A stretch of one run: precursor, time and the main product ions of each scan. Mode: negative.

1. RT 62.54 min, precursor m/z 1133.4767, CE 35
887.487 (1.00)  937.590 (0.91)  1117.784 (0.52)  948.491 (0.39)  1004.498 (0.28)  860.074 (0.26)  826.381 (0.21)  857.370 (0.17)  409.113 (0.16)  764.371 (0.11)  1089.097 (0.10)

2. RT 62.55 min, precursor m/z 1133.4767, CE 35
876.361 (1.00)  842.344 (0.57)  824.463 (0.55)  747.183 (0.43)  972.362 (0.42)  1071.839 (0.40)  1098.913 (0.32)  958.686 (0.27)  1105.811 (0.27)

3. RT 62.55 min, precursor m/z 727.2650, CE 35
405.191 (1.00)  683.369 (0.20)  709.299 (0.20)  449.248 (0.19)  387.139 (0.18)  361.222 (0.12)  369.310 (0.12)  682.485 (0.07)  708.175 (0.06)  351.318 (0.05)  325.159 (0.04)  404.194 (0.04)  240.053 (0.04)  233.082 (0.03)

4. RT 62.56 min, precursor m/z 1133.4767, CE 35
1073.177 (1.00)  807.503 (0.38)  686.151 (0.34)  1055.552 (0.34)  1085.404 (0.34)  381.094 (0.33)  597.168 (0.32)  949.743 (0.32)  960.699 (0.27)  1006.474 (0.25)  1120.311 (0.23)  854.358 (0.19)  776.804 (0.18)  1091.409 (0.18)  1057.355 (0.17)  1087.442 (0.17)  764.701 (0.15)  561.398 (0.14)  1071.565 (0.14)  967.309 (0.06)

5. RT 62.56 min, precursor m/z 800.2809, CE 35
782.378 (1.00)  506.188 (0.47)  488.329 (0.26)  781.356 (0.20)  470.288 (0.17)  764.357 (0.16)  671.147 (0.14)  419.206 (0.10)  444.303 (0.09)  746.299 (0.08)  254.162 (0.07)  635.456 (0.07)  507.185 (0.07)  469.304 (0.07)  452.314 (0.05)  669.839 (0.05)  720.374 (0.04)  756.250 (0.04)  295.181 (0.04)  377.272 (0.04)  755.566 (0.03)  738.406 (0.03)

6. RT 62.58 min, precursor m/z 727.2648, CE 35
405.171 (1.00)  683.286 (0.19)  361.162 (0.17)  709.324 (0.17)  449.307 (0.16)  387.187 (0.14)  369.194 (0.10)  708.304 (0.06)  351.291 (0.05)  682.203 (0.05)  325.196 (0.04)  240.236 (0.03)

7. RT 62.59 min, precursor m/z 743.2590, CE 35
699.305 (1.00)  725.239 (0.79)  405.247 (0.26)  369.115 (0.16)  681.298 (0.14)  361.279 (0.13)  527.091 (0.12)  325.257 (0.12)  655.315 (0.10)  329.159 (0.08)  387.199 (0.07)  596.195 (0.07)  416.196 (0.06)  614.357 (0.05)  351.282 (0.05)  573.330 (0.04)  485.255 (0.04)  413.171 (0.03)  232.992 (0.03)

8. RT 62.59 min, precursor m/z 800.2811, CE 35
782.371 (1.00)  506.203 (0.74)  781.667 (0.27)  488.277 (0.24)  764.201 (0.23)  469.983 (0.21)  671.298 (0.14)  635.298 (0.12)  444.352 (0.12)  756.359 (0.10)  419.297 (0.10)  323.270 (0.10)  452.279 (0.09)  426.145 (0.06)  462.318 (0.06)  254.150 (0.05)  542.260 (0.05)  670.176 (0.05)  380.204 (0.04)  279.017 (0.04)  453.219 (0.04)  376.995 (0.04)

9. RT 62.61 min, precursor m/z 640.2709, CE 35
382.139 (1.00)  317.302 (0.18)  328.274 (0.15)  622.475 (0.09)  346.295 (0.08)  202.035 (0.07)  308.025 (0.07)  364.133 (0.06)  306.252 (0.04)

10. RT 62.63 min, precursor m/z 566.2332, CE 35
308.139 (1.00)  309.102 (0.35)  272.188 (0.16)  254.118 (0.13)  548.377 (0.09)  290.125 (0.07)  273.156 (0.06)  549.375 (0.06)  255.050 (0.05)  179.134 (0.03)

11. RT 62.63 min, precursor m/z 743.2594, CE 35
699.398 (1.00)  725.246 (0.85)  405.286 (0.35)  527.117 (0.18)  369.203 (0.18)  681.331 (0.18)  329.227 (0.15)  387.165 (0.14)  361.141 (0.14)  614.176 (0.11)  415.989 (0.11)  655.335 (0.08)  325.227 (0.08)  573.245 (0.07)  351.124 (0.07)  619.315 (0.05)  707.134 (0.04)  233.143 (0.04)  449.058 (0.03)  276.011 (0.03)

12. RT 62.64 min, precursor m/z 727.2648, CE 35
405.244 (1.00)  683.500 (0.20)  387.264 (0.16)  449.222 (0.15)  709.293 (0.15)  361.315 (0.12)  369.265 (0.08)  351.305 (0.07)  708.275 (0.07)  682.709 (0.04)  265.202 (0.03)  325.272 (0.03)

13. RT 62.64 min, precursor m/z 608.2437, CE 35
564.289 (1.00)  528.287 (0.29)  590.420 (0.16)  510.279 (0.16)  262.083 (0.09)  226.125 (0.05)  546.115 (0.03)

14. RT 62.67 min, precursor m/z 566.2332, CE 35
308.134 (1.00)  309.208 (0.33)  254.102 (0.13)  272.162 (0.12)  549.329 (0.07)  290.093 (0.06)  548.413 (0.06)  255.141 (0.05)  179.114 (0.04)  273.095 (0.03)  523.452 (0.03)

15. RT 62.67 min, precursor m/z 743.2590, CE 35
699.431 (1.00)  725.295 (0.75)  405.327 (0.27)  361.312 (0.15)  329.093 (0.14)  527.224 (0.13)  351.186 (0.13)  681.281 (0.12)  655.402 (0.12)  614.226 (0.11)  415.966 (0.09)  387.198 (0.09)  369.387 (0.08)  573.173 (0.08)  325.281 (0.06)  707.196 (0.04)  570.300 (0.04)  233.081 (0.03)  619.503 (0.03)  552.260 (0.03)  698.729 (0.03)  293.353 (0.03)

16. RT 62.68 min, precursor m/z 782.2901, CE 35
738.452 (1.00)  764.501 (0.78)  506.233 (0.65)  504.310 (0.63)  486.268 (0.44)  488.210 (0.38)  763.875 (0.33)  470.313 (0.29)  746.431 (0.27)  748.405 (0.25)  254.214 (0.23)  452.177 (0.19)  653.286 (0.17)  730.296 (0.17)  720.442 (0.14)  704.537 (0.13)  417.293 (0.12)  377.232 (0.12)  383.206 (0.11)  323.085 (0.10)  702.399 (0.10)  442.224 (0.09)

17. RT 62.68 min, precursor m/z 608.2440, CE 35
564.333 (1.00)  528.298 (0.30)  510.328 (0.22)  590.419 (0.16)  262.130 (0.09)  226.185 (0.04)  589.744 (0.03)

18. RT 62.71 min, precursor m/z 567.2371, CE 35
308.131 (1.00)  309.128 (0.48)  272.129 (0.15)  254.109 (0.12)  549.353 (0.10)  548.338 (0.08)  179.043 (0.07)  273.147 (0.07)  290.126 (0.06)  255.107 (0.04)  470.260 (0.04)  513.390 (0.04)  438.292 (0.03)  291.134 (0.03)  530.358 (0.03)

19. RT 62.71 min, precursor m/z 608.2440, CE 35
564.279 (1.00)  528.263 (0.30)  510.317 (0.15)  590.275 (0.10)  262.076 (0.07)  226.146 (0.05)

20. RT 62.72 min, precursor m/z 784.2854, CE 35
768.437 (1.00)  742.333 (0.82)  767.202 (0.77)  506.364 (0.70)  507.242 (0.65)  508.158 (0.64)  489.207 (0.60)  741.390 (0.57)  488.154 (0.52)  750.464 (0.52)  490.264 (0.46)  444.043 (0.33)  732.478 (0.27)  749.373 (0.21)  656.963 (0.21)  254.211 (0.21)  255.167 (0.20)  724.364 (0.20)  534.271 (0.19)  740.381 (0.19)  420.284 (0.19)  620.404 (0.17)

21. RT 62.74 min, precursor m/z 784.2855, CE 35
506.316 (1.00)  766.282 (0.77)  740.430 (0.66)  488.140 (0.61)  748.436 (0.24)  730.326 (0.22)  470.271 (0.18)  444.188 (0.17)  655.297 (0.16)  704.318 (0.15)  419.088 (0.15)  550.278 (0.15)  619.406 (0.13)  452.348 (0.13)  532.386 (0.13)  254.034 (0.12)  686.394 (0.10)  383.210 (0.09)  739.403 (0.09)  462.316 (0.08)  377.220 (0.08)  426.303 (0.07)

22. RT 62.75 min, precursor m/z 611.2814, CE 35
535.350 (1.00)  417.306 (0.25)  242.121 (0.18)  579.146 (0.15)  381.268 (0.11)  566.400 (0.07)  263.155 (0.06)  593.249 (0.06)  590.189 (0.05)  567.519 (0.04)  591.479 (0.04)  399.286 (0.04)

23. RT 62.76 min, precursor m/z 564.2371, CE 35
484.337 (1.00)  520.340 (0.68)  269.040 (0.66)  270.134 (0.49)  546.343 (0.37)  510.317 (0.24)  528.259 (0.20)  432.282 (0.13)  409.241 (0.13)  306.289 (0.12)  440.518 (0.10)  466.347 (0.08)  445.390 (0.06)  365.416 (0.06)  272.203 (0.05)  311.683 (0.05)  374.179 (0.04)  358.004 (0.04)  502.303 (0.04)  353.296 (0.04)  312.309 (0.04)  518.859 (0.04)

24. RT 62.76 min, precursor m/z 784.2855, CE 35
507.302 (1.00)  742.379 (0.91)  767.249 (0.82)  768.417 (0.77)  741.354 (0.73)  506.279 (0.69)  489.159 (0.60)  749.426 (0.53)  508.218 (0.32)  732.466 (0.32)  490.171 (0.24)  706.369 (0.21)  750.552 (0.20)  488.219 (0.19)  656.546 (0.17)  445.330 (0.17)  444.687 (0.17)  471.300 (0.16)  688.392 (0.14)  255.205 (0.13)  420.204 (0.13)  419.096 (0.12)

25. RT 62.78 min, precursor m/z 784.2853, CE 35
506.158 (1.00)  740.296 (0.95)  488.179 (0.76)  766.351 (0.76)  748.377 (0.43)  704.369 (0.31)  730.312 (0.26)  470.280 (0.24)  419.249 (0.24)  254.173 (0.22)  655.319 (0.18)  444.332 (0.17)  686.382 (0.17)  765.706 (0.16)  619.527 (0.13)  426.349 (0.12)  323.193 (0.11)  722.348 (0.11)  452.143 (0.10)  377.326 (0.09)  408.197 (0.09)  380.153 (0.08)

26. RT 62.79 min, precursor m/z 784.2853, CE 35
506.197 (1.00)  740.353 (0.94)  766.339 (0.68)  488.230 (0.53)  741.382 (0.48)  767.370 (0.43)  507.265 (0.34)  748.331 (0.24)  749.423 (0.22)  470.190 (0.20)  254.149 (0.16)  655.331 (0.15)  730.458 (0.15)  489.254 (0.14)  704.371 (0.14)  444.183 (0.13)  419.223 (0.12)  619.372 (0.11)  550.373 (0.10)  452.282 (0.10)  377.192 (0.09)  705.428 (0.09)

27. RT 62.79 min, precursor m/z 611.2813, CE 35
535.282 (1.00)  417.292 (0.17)  579.282 (0.14)  242.080 (0.12)  381.246 (0.09)  578.633 (0.08)  565.994 (0.05)  399.298 (0.05)  323.093 (0.04)  593.321 (0.04)  262.994 (0.04)  355.416 (0.03)

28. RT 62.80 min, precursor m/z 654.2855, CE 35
396.187 (1.00)  342.263 (0.11)  216.184 (0.07)  378.211 (0.07)  360.239 (0.06)  610.487 (0.03)

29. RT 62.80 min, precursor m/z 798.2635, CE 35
754.412 (1.00)  780.190 (0.75)  506.314 (0.30)  669.364 (0.23)  488.196 (0.22)  470.267 (0.17)  736.378 (0.14)  452.274 (0.13)  419.192 (0.13)  718.301 (0.11)  426.286 (0.09)  323.295 (0.08)  327.216 (0.08)  524.287 (0.07)  504.252 (0.07)  762.261 (0.07)  600.042 (0.07)  582.138 (0.07)  753.506 (0.06)  408.165 (0.06)  254.121 (0.06)  700.172 (0.05)

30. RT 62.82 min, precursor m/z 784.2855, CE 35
506.205 (1.00)  740.472 (0.90)  766.364 (0.70)  488.202 (0.64)  748.315 (0.44)  470.272 (0.21)  704.324 (0.20)  444.333 (0.17)  254.196 (0.16)  619.447 (0.15)  419.308 (0.14)  730.295 (0.14)  765.714 (0.13)  377.190 (0.12)  655.309 (0.11)  452.269 (0.11)  550.397 (0.10)  532.318 (0.10)  686.491 (0.09)  739.506 (0.09)  487.530 (0.09)  408.212 (0.08)

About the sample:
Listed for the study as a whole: Petroselinum crispum, blank sample
Mass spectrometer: LTQ-FT (Thermo Fisher Scientific)
Run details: tissue: root; organism: Petroselinum crispum; cultivar: Paramount; treatment: cultivation shelf grown, 34S labeled
Study: LC-MS analysis of parsley
Repository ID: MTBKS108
